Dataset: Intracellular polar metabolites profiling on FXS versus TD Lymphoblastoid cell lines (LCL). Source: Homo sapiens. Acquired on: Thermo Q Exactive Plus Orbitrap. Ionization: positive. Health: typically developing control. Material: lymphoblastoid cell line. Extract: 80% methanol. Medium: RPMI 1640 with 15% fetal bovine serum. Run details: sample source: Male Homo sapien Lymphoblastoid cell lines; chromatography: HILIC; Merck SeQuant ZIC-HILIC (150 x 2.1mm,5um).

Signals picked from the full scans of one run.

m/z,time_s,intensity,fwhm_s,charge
104.107,642,8.6e6,12,-
613.159,646,2.2e6,12,1
502.002,649,1.2e6,15,1
484.976,649,1.1e6,15,1
104.107,653,5.8e6,16,-
104.107,663,5.4e6,16,-
88.076,668,2.6e6,12,-
483.992,668,7.9e5,16,1
87.092,668,5.2e5,142,-
124.039,671,2.9e6,15,-
74.097,678,3.8e6,12,-
104.107,680,5.7e6,12,-
189.160,680,5.9e5,18,1
87.092,688,5.5e5,22,-
104.107,690,7.2e6,20,-
123.056,690,1.8e6,64,-
133.097,690,1.4e6,19,1
523.998,706,5.5e5,18,1
161.129,712,4.8e5,20,1
88.076,716,2.6e6,19,-
123.056,725,1.9e6,31,-
104.107,729,5.3e6,16,-
87.092,729,5.6e5,13,-
124.040,735,2.6e6,70,-
88.076,736,2.7e6,25,-
171.149,738,3.5e6,92,-
160.076,741,1.2e6,50,1
74.097,745,4.4e6,47,-
104.107,745,4.1e6,6,-
87.092,747,6.0e5,18,-
130.086,753,5.2e5,23,-
74.097,754,4.4e6,4,-
147.113,754,8.9e5,19,1
322.077,755,2.5e6,12,1
344.059,755,1.1e6,12,1
367.135,755,1.0e6,9,1
88.076,758,2.9e6,19,-
72.081,758,4.4e5,57,-
74.097,761,4.6e6,19,-
124.040,767,2.5e6,93,-
88.076,773,2.9e6,7,-
87.092,773,6.3e5,47,-
104.107,776,6.5e6,37,-
74.097,779,4.8e6,34,-
96.045,780,7.7e5,18,-
175.119,782,1.9e7,26,1
123.056,782,2.1e6,53,-
144.982,795,1.2e6,292,-
123.041,808,9.2e5,232,-
104.107,812,4.4e6,69,-
114.092,833,5.4e5,164,-
87.045,833,4.4e5,140,-
87.092,834,6.5e5,47,-
88.076,837,3.0e6,44,-
124.039,843,1.9e6,13,-
114.092,847,5.3e5,29,-
74.097,850,5.4e6,6,-
100.113,850,9.8e5,184,-
87.092,850,6.5e5,20,-
72.081,856,5.1e5,104,-
123.041,864,9.9e5,146,1
74.097,865,5.5e6,16,-
124.040,866,2.0e6,32,-
104.107,869,3.1e6,42,-
88.076,874,3.2e6,31,-
100.113,875,9.3e5,25,-
123.056,883,2.4e6,66,-
87.092,885,6.6e5,26,-
74.097,891,5.7e6,15,-
88.076,891,3.2e6,22,-
87.092,891,7.0e5,10,-
114.092,893,5.9e5,31,-
114.092,906,5.9e5,12,-
88.076,913,3.3e6,28,-
104.107,922,3.6e6,26,-
74.097,928,5.5e6,29,-
144.982,942,4.5e5,34,1
74.097,951,5.4e6,12,-
88.076,951,3.2e6,23,-
88.076,960,3.2e6,12,-
123.041,963,9.1e5,6,-
74.097,967,5.8e6,34,-
88.076,976,3.4e6,6,-
